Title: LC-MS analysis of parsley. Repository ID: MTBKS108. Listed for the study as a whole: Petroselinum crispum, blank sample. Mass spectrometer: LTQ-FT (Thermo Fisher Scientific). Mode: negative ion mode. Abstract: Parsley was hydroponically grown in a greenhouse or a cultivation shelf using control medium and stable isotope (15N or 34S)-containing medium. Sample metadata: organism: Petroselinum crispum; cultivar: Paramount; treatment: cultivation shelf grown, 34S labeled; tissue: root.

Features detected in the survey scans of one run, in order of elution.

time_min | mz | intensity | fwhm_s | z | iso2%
27.67 | 409.172 | 1.7e4 | 21 | 1 | -
27.71 | 487.167 | 3.7e4 | 18 | 1 | -
27.79 | 411.151 | 3.2e4 | 14 | 1 | -
27.79 | 911.288 | 1.3e4 | 10 | - | -
27.83 | 435.114 | 1.3e4 | 17 | - | -
27.99 | 763.215 | 1.7e4 | 15 | 1 | -
28.03 | 423.060 | 1.5e4 | 26 | 1 | 12
28.06 | 587.183 | 5.2e4 | 17 | 1 | -
28.06 | 964.837 | 1.8e4 | 19 | - | -
28.06 | 483.112 | 1.6e4 | 17 | - | -
28.06 | 542.246 | 1.3e4 | 15 | - | -
28.06 | 779.208 | 1.3e4 | 15 | 1 | -
28.06 | 399.142 | 1.2e4 | 22 | 1 | -
28.10 | 487.167 | 5.6e4 | 17 | 1 | -
28.10 | 389.122 | 4.3e4 | 14 | 1 | 29
28.10 | 482.188 | 3.7e4 | 17 | 1 | -
28.10 | 823.272 | 3.2e4 | 10 | 1 | 10
28.10 | 753.303 | 3.0e4 | 10 | 1 | -
28.10 | 573.240 | 2.1e4 | 12 | 1 | -
28.10 | 760.210 | 1.7e4 | 12 | 1 | -
28.10 | 542.209 | 1.7e4 | 15 | 1 | -
28.10 | 517.721 | 1.5e4 | 24 | - | -
28.10 | 962.257 | 1.5e4 | 17 | - | -
28.10 | 562.956 | 1.5e4 | 21 | - | -
28.10 | 612.651 | 1.5e4 | 19 | - | -
28.10 | 519.215 | 1.4e4 | 49 | 1 | -
28.10 | 967.431 | 1.3e4 | 21 | - | -
28.10 | 516.977 | 1.2e4 | 22 | - | -
28.10 | 561.201 | 1.2e4 | 29 | - | -
28.13 | 469.120 | 5.7e4 | 12 | 1 | 4
28.13 | 399.143 | 1.6e4 | 8 | 1 | -
28.13 | 562.076 | 1.5e4 | 22 | - | -
28.13 | 597.204 | 1.5e4 | 12 | 1 | -
28.16 | 825.324 | 2.0e4 | 21 | 1 | -
28.23 | 489.125 | 1.4e4 | 20 | - | -
28.27 | 419.119 | 1.5e4 | 16 | 1 | -
28.31 | 301.093 | 2.4e4 | 16 | 1 | -
28.31 | 383.045 | 1.6e4 | 28 | 1 | -
28.47 | 599.109 | 1.4e4 | 15 | 1 | -
28.47 | 249.098 | 1.4e4 | 7 | - | -
28.47 | 411.040 | 1.3e4 | 30 | 1 | -
28.52 | 433.135 | 4.2e4 | 23 | 1 | -
28.52 | 429.161 | 3.1e4 | 15 | 1 | -
28.52 | 567.157 | 1.7e4 | 25 | 1 | -
28.56 | 677.251 | 2.6e4 | 10 | 1 | -
28.56 | 496.131 | 2.3e4 | 23 | 1 | -
28.56 | 361.114 | 2.3e4 | 20 | 1 | -
28.60 | 249.098 | 5.2e4 | 10 | 1 | -
28.60 | 380.156 | 3.4e4 | 18 | 1 | -
28.60 | 674.251 | 3.3e4 | 15 | 1 | 5
28.60 | 614.293 | 3.3e4 | 10 | 1 | -
28.60 | 609.204 | 2.1e4 | 15 | 1 | -
28.60 | 366.203 | 1.8e4 | 10 | 1 | -
28.60 | 339.093 | 1.3e4 | 15 | - | -
28.64 | 295.103 | 2.6e4 | 20 | 1 | -
28.64 | 635.204 | 2.0e4 | 20 | 1 | -
28.68 | 455.177 | 3.1e4 | 17 | 1 | -
28.68 | 765.267 | 2.4e4 | 12 | 1 | -
28.68 | 356.083 | 1.3e4 | 45 | 1 | -
28.80 | 774.151 | 1.5e4 | 19 | 1 | -
28.92 | 380.156 | 4.5e4 | 12 | 1 | -
29.01 | 361.114 | 3.4e4 | 13 | 1 | -
29.01 | 351.129 | 1.6e4 | 45 | - | -
29.01 | 593.172 | 1.5e4 | 13 | 1 | -
29.05 | 609.204 | 2.5e4 | 13 | 1 | -
29.09 | 293.088 | 6.0e4 | 15 | - | -
29.09 | 724.230 | 1.6e4 | 15 | 1 | -
29.13 | 433.135 | 5.3e4 | 12 | 1 | -
29.13 | 476.141 | 1.7e4 | 20 | 1 | -
29.18 | 353.145 | 1.8e4 | 17 | 1 | -
29.22 | 469.156 | 2.2e4 | 17 | 1 | -
29.22 | 496.131 | 1.5e4 | 20 | 1 | -
29.22 | 416.141 | 1.3e4 | 10 | - | -
29.30 | 366.203 | 1.5e4 | 12 | 1 | -
29.43 | 515.087 | 6.0e4 | 22 | 1 | 2
29.51 | 495.208 | 1.4e4 | 12 | 1 | -
29.55 | 409.171 | 4.2e4 | 17 | 1 | -
29.55 | 476.141 | 1.8e4 | 17 | 1 | -
29.59 | 469.156 | 2.1e4 | 17 | 1 | -
29.59 | 541.088 | 1.6e4 | 17 | 1 | -
29.67 | 218.103 | 3.3e4 | 17 | - | -
29.67 | 945.309 | 1.4e4 | 12 | 1 | -
29.67 | 560.162 | 1.3e4 | 17 | 1 | -
29.71 | 565.141 | 3.8e4 | 14 | 1 | -
29.71 | 494.115 | 3.2e4 | 19 | 1 | -
29.75 | 467.096 | 1.3e4 | 19 | - | -
29.79 | 279.109 | 2.0e4 | 10 | - | -
29.79 | 741.245 | 1.5e4 | 22 | 1 | -
29.83 | 309.119 | 1.7e4 | 15 | - | -
29.83 | 541.214 | 1.4e4 | 15 | 1 | -
29.91 | 498.219 | 2.6e4 | 15 | 1 | -
29.95 | 727.193 | 2.8e4 | 22 | 1 | 8
30.04 | 218.104 | 5.1e4 | 12 | - | -
30.07 | 484.067 | 1.6e4 | 16 | 1 | -
30.07 | 664.135 | 1.4e4 | 14 | 1 | -
30.11 | 711.235 | 4.3e4 | 14 | 1 | 7
30.11 | 565.141 | 4.1e4 | 16 | 1 | -
30.11 | 494.115 | 4.0e4 | 14 | 1 | -
30.15 | 515.088 | 4.2e4 | 14 | 1 | 4
30.19 | 279.108 | 3.3e4 | 26 | 1 | -
30.35 | 515.104 | 1.6e4 | 17 | 1 | -
30.39 | 395.192 | 2.4e4 | 26 | 1 | -
30.43 | 563.125 | 3.1e4 | 17 | 1 | 4
30.43 | 517.156 | 1.6e4 | 14 | 1 | -
30.47 | 523.203 | 1.6e4 | 33 | 1 | -
30.50 | 513.182 | 6.8e4 | 14 | 1 | 3
30.58 | 376.097 | 4.5e4 | 16 | 1 | -
30.58 | 330.091 | 2.3e4 | 19 | 1 | -
30.58 | 392.083 | 1.6e4 | 40 | 1 | -
30.62 | 823.308 | 5.9e4 | 14 | 1 | 12
30.62 | 643.188 | 2.3e4 | 14 | 1 | -
30.66 | 725.250 | 1.3e4 | 14 | 1 | -
30.70 | 475.146 | 7.4e4 | 14 | 1 | -
30.78 | 433.099 | 7.4e4 | 14 | 1 | -
30.82 | 563.125 | 1.5e4 | 12 | - | -
30.90 | 823.308 | 5.9e4 | 14 | - | -
30.90 | 462.133 | 2.4e4 | 14 | 1 | -
30.90 | 873.287 | 2.4e4 | 14 | 1 | -
30.98 | 643.188 | 2.5e4 | 14 | 1 | -
30.98 | 757.277 | 2.0e4 | 14 | 1 | -
30.98 | 839.340 | 1.6e4 | 12 | 1 | -
31.02 | 427.182 | 1.2e4 | 14 | 1 | -
31.06 | 359.098 | 3.8e4 | 14 | 1 | -
31.09 | 351.120 | 1.8e4 | 16 | 1 | -
31.13 | 531.135 | 2.0e4 | 14 | 1 | 11
31.13 | 315.072 | 1.3e4 | 14 | 1 | -
31.17 | 483.135 | 3.7e4 | 14 | 1 | 4
31.21 | 533.151 | 5.7e4 | 14 | 1 | 4
31.38 | 537.146 | 2.3e4 | 15 | 1 | -
31.42 | 621.167 | 1.7e4 | 17 | 1 | -
31.46 | 549.146 | 2.1e4 | 15 | 1 | -
31.46 | 437.130 | 2.0e4 | 18 | 1 | -
31.50 | 445.135 | 7.0e4 | 15 | 1 | 2
31.63 | 970.278 | 2.0e4 | 15 | 1 | 9
31.71 | 685.109 | 1.2e4 | 20 | 1 | -
31.75 | 411.151 | 1.7e4 | 18 | 1 | -
31.75 | 407.045 | 1.3e4 | 30 | 1 | -
31.75 | 487.002 | 1.3e4 | 28 | 1 | -
31.80 | 472.158 | 1.8e4 | 13 | 1 | -
31.84 | 693.224 | 1.7e4 | 28 | 1 | -
31.92 | 519.135 | 1.5e4 | 35 | - | -
32.01 | 391.161 | 3.0e4 | 20 | 1 | 6
32.47 | 469.193 | 1.9e4 | 30 | 1 | -
32.51 | 411.127 | 6.4e4 | 24 | 1 | -
32.63 | 599.198 | 2.1e4 | 15 | 1 | -
32.67 | 547.150 | 3.2e4 | 29 | 1 | -
32.71 | 519.172 | 3.3e4 | 32 | 1 | -
32.71 | 413.166 | 1.9e4 | 17 | 1 | -
32.71 | 585.219 | 1.3e4 | 17 | 1 | -
32.75 | 771.198 | 5.5e4 | 22 | 1 | 5
32.75 | 569.209 | 1.9e4 | 27 | 1 | -
32.79 | 784.149 | 3.8e4 | 34 | 1 | 6
32.83 | 769.240 | 3.1e4 | 17 | 1 | -
32.87 | 645.261 | 2.0e4 | 29 | 1 | -
32.91 | 483.172 | 4.2e4 | 29 | 1 | -
32.91 | 523.203 | 3.5e4 | 24 | 1 | -
32.91 | 873.875 | 1.5e4 | 15 | 2 | -
32.99 | 583.203 | 3.3e4 | 17 | 1 | -
33.04 | 469.046 | 6.4e4 | 20 | 1 | -
33.04 | 493.192 | 2.5e4 | 27 | 1 | -
33.04 | 521.151 | 1.6e4 | 17 | 1 | -
33.04 | 615.214 | 1.4e4 | 27 | - | -
33.16 | 524.126 | 3.9e4 | 15 | 1 | -
33.16 | 447.114 | 1.9e4 | 15 | 1 | -
33.16 | 595.151 | 1.5e4 | 17 | - | -
33.24 | 477.161 | 5.7e4 | 15 | 1 | -
33.24 | 431.156 | 4.5e4 | 15 | 1 | -
33.24 | 353.051 | 1.6e4 | 17 | 1 | -
33.29 | 557.172 | 2.8e4 | 25 | 1 | -
33.29 | 667.209 | 2.8e4 | 25 | - | -
33.33 | 361.150 | 3.6e4 | 27 | 1 | -
33.41 | 329.088 | 2.2e4 | 17 | 1 | -
33.41 | 375.093 | 1.7e4 | 17 | 1 | -
33.45 | 585.219 | 2.3e4 | 13 | 1 | -
33.45 | 709.183 | 1.5e4 | 13 | 1 | -
33.58 | 469.046 | 2.8e4 | 17 | 1 | -
33.62 | 343.103 | 2.1e4 | 16 | 1 | -
33.65 | 387.093 | 3.8e4 | 16 | 1 | -
33.65 | 389.109 | 2.7e4 | 16 | 1 | -
33.65 | 407.172 | 1.5e4 | 14 | 1 | -
33.69 | 385.097 | 3.8e4 | 31 | - | -
33.69 | 449.166 | 2.2e4 | 23 | 1 | -
33.69 | 515.104 | 1.4e4 | 13 | 1 | -
33.73 | 527.235 | 4.3e4 | 23 | 1 | -
33.76 | 829.215 | 3.5e4 | 11 | 1 | -
33.84 | 872.247 | 1.4e4 | 14 | 1 | -
33.87 | 531.136 | 2.1e4 | 14 | - | -
33.91 | 834.239 | 1.7e4 | 23 | 1 | -
33.91 | 525.219 | 1.6e4 | 25 | 1 | -
33.91 | 627.214 | 1.2e4 | 29 | - | -
33.91 | 791.225 | 1.2e4 | 23 | - | -
33.95 | 1057.306 | 1.3e4 | 20 | 1 | -
33.99 | 965.277 | 7.1e4 | 18 | 1 | 15
33.99 | 475.146 | 3.4e4 | 16 | 1 | -
33.99 | 679.209 | 1.9e4 | 22 | 1 | -
33.99 | 413.129 | 1.2e4 | 18 | 1 | -
34.03 | 443.192 | 5.7e4 | 25 | 1 | -
34.03 | 833.236 | 4.9e4 | 23 | - | -
34.03 | 934.247 | 3.1e4 | 13 | 1 | 18
34.03 | 755.261 | 1.6e4 | 13 | 1 | -
